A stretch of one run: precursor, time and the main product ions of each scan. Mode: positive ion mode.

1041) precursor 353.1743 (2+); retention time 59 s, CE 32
strong (>30%): 129.1024 74.0601 203.1028 84.0445 475.2520 231.0980 240.1344 84.0809 140.0709
medium (5-30%): 147.0767 102.0550 185.0922 130.0500 159.0766 56.0498 168.0656 218.1138 329.1826 353.1756 346.2080 101.0711 440.2156 110.0718 604.2940 457.2362 313.6423 213.0870 88.0394

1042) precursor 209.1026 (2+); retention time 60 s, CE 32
strong (>30%): 156.0771 110.0717 84.0445 139.0504 72.0808
medium (5-30%): 167.0453 229.0017 216.1240 227.0194 84.0808 118.0868 85.0486 103.0392 126.0796 95.0609 198.1128 287.1544 181.0615 175.1194 70.0654 136.0874 98.0966 163.0512 286.1531 144.1028 244.1194 125.0351 176.1211

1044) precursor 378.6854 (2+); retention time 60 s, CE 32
strong (>30%): 203.1028 231.0978 140.0707
medium (5-30%): 148.0606 74.0601 168.0656 84.0445 259.0926 185.0923 102.0551 110.0715 101.0711 130.0501 232.1007 241.0820 204.1057 378.6859 159.0767 213.0870
weak (<5%): 312.1667 170.0448 158.0813 141.0671 277.1032 187.0716

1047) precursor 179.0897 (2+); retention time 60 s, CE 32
strong (>30%): 179.0899
medium (5-30%): 118.9430 116.0841 104.9635 132.9584 90.9481
weak (<5%): 84.9599 136.9538 72.9378 161.0133 150.9691 151.0487 74.9527 124.5973 88.9686 84.0449 84.0801 164.9481 132.9788 73.0291 160.9493 115.0384 133.0175 122.9741 108.0449 88.9324 133.0484 98.0716

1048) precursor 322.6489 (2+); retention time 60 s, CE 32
strong (>30%): 110.0717 215.9957 84.0446 173.9853 114.0552 84.0809 159.0767
medium (5-30%): 269.8117 340.1874 129.1022 276.0172 431.2764 316.8279 197.9850 96.0446 404.2175 126.0550 88.0392 284.6695 221.1022 142.0498 310.8237 70.0654 136.0401 197.1032 227.9960 185.9856 339.6963

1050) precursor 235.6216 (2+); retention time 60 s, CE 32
strong (>30%): 217.1266 106.0500 84.0445 110.0720 148.0603 60.0446 130.0505 102.0551 84.0804 216.9942 207.1098 195.0874 217.0831
medium (5-30%): 72.0809 118.0859 144.9807 126.0553 129.1021 88.0396 162.0369 167.0933 207.0164 198.9799 85.0288 189.0894 235.6221 202.9853 178.0592

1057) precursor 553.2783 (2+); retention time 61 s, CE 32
strong (>30%): 553.2704 129.1025
medium (5-30%): 84.0809 156.0771 203.1030 110.0716 231.0979 159.0766 234.1085 147.0770 240.1354 84.0446 270.1084 186.1238 130.0508 544.7684 267.1074
weak (<5%): 618.3340 101.0713 438.2328 140.0706 544.2690 249.0961 419.2282 398.1672 217.0816 102.0555 168.0690

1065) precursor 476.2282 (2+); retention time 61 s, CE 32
strong (>30%): 476.2289
medium (5-30%): 175.1191 147.0767 102.0549 70.0652
weak (<5%): 129.0663 112.0873 175.0718 467.2231 166.1140 230.6359 331.2203 157.0606 116.0713 84.0449 389.1939 244.0888 760.3709 572.2839 171.0768 115.0865 467.7244 432.7111 74.0597 443.2347 158.0927 458.2193 673.3275

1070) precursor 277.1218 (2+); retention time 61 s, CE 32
strong (>30%): 84.0445 259.0924 241.0820 130.0500 148.0606
medium (5-30%): 102.0551 110.0715 213.0867 195.0765 156.0766 84.0809
weak (<5%): 223.0717 167.0827 268.6088 129.0663 267.1103

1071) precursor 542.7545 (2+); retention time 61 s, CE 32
strong (>30%): 110.0715 520.2499 534.2451 542.7594 129.1023 533.7492 84.0808 520.7488 84.0445 534.7388
medium (5-30%): 101.0710 533.2602 489.7339 489.2242 212.1036 218.1510 195.0788 525.2391 524.2375 240.0938 498.7294 221.1025 392.7041 241.0838 647.3351 512.2402 521.2505 511.2465

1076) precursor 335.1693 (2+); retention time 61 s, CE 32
strong (>30%): 110.0717 84.0808 84.0445 129.1024 102.0550
medium (5-30%): 251.1010 195.0877 330.1410 335.1668 114.0545 159.0762 148.0606 131.1169 132.1207 167.0911 281.1137 136.0384 359.6660 283.1262 309.7878 130.0494 424.1853 304.1480 276.1502 126.0545 239.1027 329.8137 324.1364

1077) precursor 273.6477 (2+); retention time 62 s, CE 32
strong (>30%): 129.1024
medium (5-30%): 72.0809 373.1734 239.1502 240.1339 157.0973 372.1879 84.0810 390.1986
weak (<5%): 130.1059 222.1243 83.0605 262.1392

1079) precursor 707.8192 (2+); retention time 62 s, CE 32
strong (>30%): 707.8216
medium (5-30%): 110.0714 500.2523 699.3071 159.0765
weak (<5%): 698.8209 862.4377 747.4123 129.1023 650.3098 253.0934 187.0715 699.7927 500.7531 591.2692 999.4977 619.3493 668.2274 650.8066 147.0771 614.7912 634.7839 362.2054 553.2033 525.2068 557.7580 141.0663 130.0500

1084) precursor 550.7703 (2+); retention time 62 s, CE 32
strong (>30%): 550.7716 110.0716
medium (5-30%): 129.1023 533.2548 491.2467 84.0809 524.2527 541.7673 542.2642 470.2421 147.0772 477.2477 482.2438 486.2531 509.2410 130.0863
weak (<5%): 147.1131 643.3116 468.2405 130.0500 234.1456 84.0442 477.7314 568.3361 241.1311 390.6861 515.2552 376.6884

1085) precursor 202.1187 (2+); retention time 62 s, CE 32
strong (>30%): 175.1191 84.0446 183.1129 140.0708 274.1883 156.1022 72.0809 156.0659 138.0917
medium (5-30%): 102.0551 173.9846 101.0712 184.0972 74.0601 101.0236 185.0926 116.0707 158.0457 142.0508 168.0657 84.0807 70.0654 154.0508 177.0064 97.0281 84.9597 117.0548 184.0601

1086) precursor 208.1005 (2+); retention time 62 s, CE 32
strong (>30%): 84.0445 286.1511
medium (5-30%): 175.1191 304.1607 116.0707 208.1019 163.5361 172.5424 70.0652 125.0346
weak (<5%): 102.0554 130.0497 126.0549 269.1248 287.1523 154.0629 143.5797 161.9609 191.0463 199.0969 112.0872 85.0483 158.0930

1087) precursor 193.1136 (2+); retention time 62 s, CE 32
strong (>30%): 84.0445 175.1189 147.0289 72.0810 183.1132 274.1872 84.9598 174.9928 165.0106 164.9823 100.9913 146.9968
medium (5-30%): 128.9869 129.0179 146.9670 178.9593 101.0237 116.0715 158.0927 157.0132 133.0695 70.0655 118.9425 147.0844 112.1127 183.0183 60.0557 160.9489

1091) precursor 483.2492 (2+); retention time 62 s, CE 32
strong (>30%): 483.2503 110.0715
medium (5-30%): 129.1021 84.0811 159.0775 84.0444 101.0710 477.5477 626.9056 204.0890 431.2779 195.0855 465.1966 78.9682 121.0291 417.1876 81.7568

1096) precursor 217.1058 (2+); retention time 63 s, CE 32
strong (>30%): 84.0445 286.1512
medium (5-30%): 175.1192 304.1609 199.0945 171.0131 144.9975 116.0706 102.0547 70.0654 287.1506 106.0497 170.9156 72.0808
weak (<5%): 84.0811 143.5794 129.0725 154.0603 163.5362 60.0446 269.1252 227.1046 172.5412 195.0765 158.0921 112.0871 174.9845 186.5391

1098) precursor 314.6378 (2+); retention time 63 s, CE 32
strong (>30%): 129.1024 88.0394 110.0716 170.9769 242.9982 84.0446 240.1375 84.0808
medium (5-30%): 133.0611 215.0029 188.9877 276.1130 221.1024 267.6013 249.0968 222.1262 102.0552 70.0287 368.1559 340.1888 223.1086 282.4733 282.8038 74.0602 120.0656 129.0664 142.9819 241.0716

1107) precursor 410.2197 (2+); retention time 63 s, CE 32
strong (>30%): 410.2200 84.0809
medium (5-30%): 129.1026 401.7088 691.3324 576.3083 477.2401 110.0711 402.2094 187.1084 227.1033
weak (<5%): 216.0970 84.0444 101.1069 692.3272 70.0652 209.0919 226.1207 72.0803 101.0711 85.0835 489.2808 244.1311 390.2124 366.7047 130.0507 245.1238 358.1900

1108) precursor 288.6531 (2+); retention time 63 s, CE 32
strong (>30%): 130.0501 84.0809 84.0445 60.0447
medium (5-30%): 129.1024 147.0765 199.0715 102.0551 343.1973 244.1298 412.2199 226.1186 72.0808 101.0710 153.1020 227.1030 171.1122 430.2293 262.6213 217.0816 101.1076 271.1320 313.1516 175.1191 234.1087 331.1619 158.1060 187.1084

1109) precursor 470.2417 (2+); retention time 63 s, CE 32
strong (>30%): 470.2422
medium (5-30%): 110.0715 133.0608 568.3339 431.2742 84.0446 244.0918 101.0711 129.1022 461.7314 88.0394 412.7249 404.2152 84.0807
weak (<5%): 425.7194 221.1050 227.0660 340.1872 696.3914 249.1018 434.7226 129.0682 461.2343 197.1053 195.0879 403.7234 284.6690 218.1496

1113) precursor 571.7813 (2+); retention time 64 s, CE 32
strong (>30%): 126.0552 939.4775 470.2423 110.0715 84.0445
medium (5-30%): 470.7437 553.2302 940.4647 129.1023 544.2238 511.7522 84.0807 195.0855 133.0597 553.7267 490.2133 511.2162 244.0890 502.2133 544.7415 529.2194 85.0286 512.2524 541.2416 540.9121
weak (<5%): 101.0715 138.0551 824.4420

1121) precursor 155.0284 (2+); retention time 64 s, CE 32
strong (>30%): 128.9860 83.0073 201.0071 146.9967 119.0179 74.0019 110.0125 100.9908 110.9755 55.0183
medium (5-30%): 165.0072 92.0126 110.0712 56.9652 96.0150 219.0161 173.0117 64.9965 101.0069 128.0224 89.0070 191.0230 109.0406
weak (<5%): 110.5146 87.0095 291.7516 119.5209 105.0206

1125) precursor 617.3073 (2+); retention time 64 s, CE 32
strong (>30%): 617.3086 608.7971 129.1024 608.3044
medium (5-30%): 609.2906 234.1091 147.0765 130.0500 140.0704 102.0553 186.1231 185.0924 240.1358 184.1087 212.1020 419.2248 101.0710 217.0809 599.7885 600.2866 213.0854
weak (<5%): 599.2916 491.7490 230.1149 362.2058 195.0769 652.2999 168.0743

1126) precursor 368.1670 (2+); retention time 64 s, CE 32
strong (>30%): 204.0866 60.0446 138.0551 304.1612 534.2521 202.0816 175.1187 115.0504 157.0614 350.6494 126.0548 359.6560 359.1613 168.0656
medium (5-30%): 84.0447 433.2020 185.0551 186.0773 316.1419 222.0976 110.0714 315.6449 116.0711 70.0652 158.0927 87.0551 535.2549 415.1894

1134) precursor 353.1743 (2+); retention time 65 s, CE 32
strong (>30%): 129.1025 74.0600 203.1029 84.0444 475.2475 231.0968 84.0808 110.0716 240.1346
medium (5-30%): 140.0701 147.0764 280.9897 102.0554 56.0498 85.0287 168.0646 329.1819 185.0937 130.0505 218.1126 604.2890 457.2393 101.0713 346.2107 440.2155 313.6439 586.2886 258.1460

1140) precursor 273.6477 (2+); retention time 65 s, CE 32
strong (>30%): 129.1024 110.0716 228.1132
medium (5-30%): 72.0809 83.0604 84.0808 239.1501 373.1721 240.1338 157.0970 146.0602 121.0286 372.1911 136.0754 167.0345 138.0670 256.1098 390.2019 229.1159 196.0599 130.1057 197.0436
weak (<5%): 130.0860 262.1372 210.1124 255.0453 129.1246 84.0447

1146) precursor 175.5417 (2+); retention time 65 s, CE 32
strong (>30%): 100.9911 128.9860 84.9598 146.9966 116.0707 56.9651
medium (5-30%): 70.0653 165.0074 60.0559 158.0939 130.0980 130.5254 139.5316 98.9754 110.9750 105.9345 101.0228 100.5154 134.0445
weak (<5%): 121.5203 140.0026 109.5206 119.0013 126.0553 102.0547 139.0031 88.0391 157.1090

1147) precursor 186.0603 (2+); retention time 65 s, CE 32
strong (>30%): 138.0550 144.0657 126.0551
medium (5-30%): 168.0656 136.0618 98.0602 84.0445 96.0444 97.0284 127.0394 177.5470
weak (<5%): 109.0285 163.0579 60.0447

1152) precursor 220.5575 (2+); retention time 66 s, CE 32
strong (>30%): 174.1119 130.5258 139.5311
medium (5-30%): 202.0701 130.0503 142.0497 184.0979 118.0863 102.0551 114.0915 126.0551 174.0772 160.0975 156.1025 165.0076 207.0172 84.0444 138.0914 148.9895 146.9961 118.0498 128.9859 60.0447 85.0284 100.9913 130.9796 97.0285 72.0808

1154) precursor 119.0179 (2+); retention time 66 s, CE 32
strong (>30%): 73.0844 74.0601
medium (5-30%): 72.0809 90.9479 56.0498 83.0071 56.9425 72.9372 110.9755 128.9864 102.0552 101.1158 146.9968 74.9529 92.0124 56.0578 100.9915 56.9650 73.0287 165.0064 136.9534 55.0183
weak (<5%): 91.0543 88.9320 104.9638 55.0545

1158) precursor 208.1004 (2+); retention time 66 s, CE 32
strong (>30%): 161.9612 84.0445 180.0660 144.9588 162.0553 143.9492
medium (5-30%): 286.1477 117.9348 52.0116 162.9680 52.0179 175.1190 189.9569

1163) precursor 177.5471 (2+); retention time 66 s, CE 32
strong (>30%): 136.0618 131.0190
medium (5-30%): 113.0082 89.9399 151.9771 133.9660 159.0152 116.9635 90.9476 72.9372 130.9816 159.9442 115.9560 107.9508 102.9485 104.9635 100.9683 148.9904 132.0211 163.0186 73.0284 105.9350 162.9684 118.9431
weak (<5%): 86.9910 144.9584 85.0111 135.9458

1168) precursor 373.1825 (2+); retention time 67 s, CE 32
strong (>30%): 373.1814
medium (5-30%): 129.1022 286.1508 240.1360 268.1410
weak (<5%): 84.0808 251.1130 209.0910 84.0447 110.0717 70.0652 112.0873 222.1243 116.0703 115.0876 195.0771 272.1305 355.1689 106.0497 223.1137 245.1229 227.1034 181.0977 88.0389 154.0608 356.1560 226.1208 129.0682

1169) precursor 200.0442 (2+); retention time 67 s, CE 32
strong (>30%): 170.0813 182.0765 119.0180 153.0547
medium (5-30%): 171.0650 110.0124 128.0235 155.0280 145.9982 141.0547 146.0233 158.0126 158.0738 140.0020 132.0256 127.0389 154.0866 172.0150 207.0175 144.9979 141.0308 73.0283 189.0079 84.0444 70.0656 56.0496 101.0074 125.0179

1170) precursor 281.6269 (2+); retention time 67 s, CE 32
strong (>30%): 263.1321 299.0618 245.1215 217.1265
medium (5-30%): 300.0627 264.1361 199.1179 84.0446 174.9691 265.0182 235.1365 188.9846 234.9902 118.0864 72.0808 116.9631 216.1233 186.9693 246.1259 119.0895
weak (<5%): 267.0013 197.1016 130.0508 160.9912 208.1026 102.0555 273.1150 186.0770

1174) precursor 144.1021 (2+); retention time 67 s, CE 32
strong (>30%): 99.0442 98.0602 126.0553 98.0968 144.1021
medium (5-30%): 71.0492 175.1195 84.0444 70.0652 127.0390 86.0965 109.0284 81.0336 116.0706 69.0338 72.0447 97.0282 116.9633 96.0440 60.0556 101.0229 83.0487 72.9370 98.0234 83.0120 56.9423 85.0279 114.0543

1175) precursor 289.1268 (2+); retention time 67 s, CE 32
strong (>30%): 129.1025 84.0446 84.0809 74.0601 130.0504
medium (5-30%): 60.0447 102.0549 203.1033 240.1343 106.0498 218.1501 56.0497 458.2229 329.1823 271.1204 244.1298 231.0985 347.1912 140.0702 227.1048 154.0503 280.1397 101.0704 476.2336 175.1200 243.1343 199.0717 343.1963

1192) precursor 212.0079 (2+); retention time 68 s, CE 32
strong (>30%): 179.9999 156.9972 147.9919 134.0050 135.0022 144.0077 125.0006 158.9954
medium (5-30%): 101.9969 140.9860 248.9920 92.9916 111.0021 149.9894 170.9946 189.0049 89.0072 115.9941 181.9970 122.0125 180.5013 168.0001 80.0019 157.4987 166.9654 195.0771 146.0049 184.9766

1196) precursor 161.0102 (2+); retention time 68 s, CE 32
strong (>30%): 101.0234 143.0339 113.0234
medium (5-30%): 97.0289 87.0315 129.0187 111.0053 99.0076 119.0335 124.9910 101.9965 125.0243 115.0392 68.9976 69.0333 161.0133 132.9576 57.0338 143.0004 92.0120 100.1117 84.9593 146.9948 92.9914 87.0421 70.2993 85.0277
weak (<5%): 165.0112

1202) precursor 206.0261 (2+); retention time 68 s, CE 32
strong (>30%): 140.0596 138.0553 188.0909 126.0555 86.0602 160.0413 128.0562 146.0688 170.0753 84.0448 116.0700
medium (5-30%): 144.0655 98.0605 158.0807 74.0596 127.0581 139.0579 85.0279 116.0523 97.0275 62.0599 119.0171 168.0655 145.0703 103.0385 96.0442 84.0803 127.0384

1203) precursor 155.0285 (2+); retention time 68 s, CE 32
strong (>30%): 110.0717 109.0405
medium (5-30%): 111.0560 137.0227 83.0607 95.0610 137.0723 81.0451 67.0547 138.0197 109.1020 112.0384 84.0446
weak (<5%): 138.0553 109.0646 110.0250 86.0598 81.0343 70.0653 84.0812 108.9598 81.0702 82.0529 114.0551 95.0488

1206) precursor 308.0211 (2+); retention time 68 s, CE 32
strong (>30%): 212.0077 179.9997 189.0050
medium (5-30%): 147.9920 181.9968 156.9943 135.0020 129.0180 212.5092 144.0071 124.9982 167.0100 158.9950 139.0029 180.5009 134.0048 175.0231 186.9917 230.9809 248.9920 149.9901 115.9941 147.0299 140.9849 203.0003 189.5080
weak (<5%): 122.0127 191.0038

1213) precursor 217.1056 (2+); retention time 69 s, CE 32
strong (>30%): 84.0444 286.1517
medium (5-30%): 175.1190 304.1611 106.0500 199.0962 84.0813 129.0732 102.0552 116.0703 70.0653
weak (<5%): 287.1540 60.0447 158.0929 208.1011 128.0712 85.0844 195.0780 72.0810 85.0477 112.0869 167.0822 60.0556 227.1026 269.1268

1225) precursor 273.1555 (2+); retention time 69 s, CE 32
strong (>30%): 129.1022 209.0923 258.1455 72.0809 84.0810 256.1297 87.0554 235.1235 212.6136
medium (5-30%): 257.1606 130.0863 147.1123 240.1348 167.0811 88.0391 275.1722 431.2619 237.0864 226.1191 84.0447 239.1504 110.0240 101.0708 172.0703 157.0984 441.2420 70.0290 129.0676

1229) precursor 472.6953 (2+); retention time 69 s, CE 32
strong (>30%): 423.7067 424.2077 408.7016
medium (5-30%): 414.7013 175.1190 409.2019 70.0652 472.6957 112.0871 415.1990 166.1136
weak (<5%): 230.6349 400.1883 102.0553 115.0864

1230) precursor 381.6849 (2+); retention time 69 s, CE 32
strong (>30%): 129.1025 203.1031 74.0600 84.0444 231.0961 84.0809 532.2732 140.0706
medium (5-30%): 187.0715 185.0921 240.1358 168.0643 102.0542 56.0499 381.6859 101.0710 186.0874 440.2146 204.1027 403.2228 200.1028 110.0715 195.1133 329.1813 373.1759 213.0851 85.0287 222.1259

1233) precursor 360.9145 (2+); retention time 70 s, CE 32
strong (>30%): 169.0356

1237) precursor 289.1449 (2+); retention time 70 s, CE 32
strong (>30%): 129.1025 84.0445 84.0809 74.0600 110.0716 130.0507
medium (5-30%): 203.1025 240.1340 249.0203 347.1935 56.0498 102.0551 175.1185 231.0974 60.0445 218.1509 476.2343 329.1794 230.1020 258.1463 458.2175 72.0808 168.0650 140.0694 271.1279 86.0965 249.6132 280.1397

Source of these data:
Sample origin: Homo sapiens
Acquired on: Thermo Q Exactive HF-X Orbitrap
Birth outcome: Not-live birth
Clinical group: low semen quality
Material: seminal plasma
This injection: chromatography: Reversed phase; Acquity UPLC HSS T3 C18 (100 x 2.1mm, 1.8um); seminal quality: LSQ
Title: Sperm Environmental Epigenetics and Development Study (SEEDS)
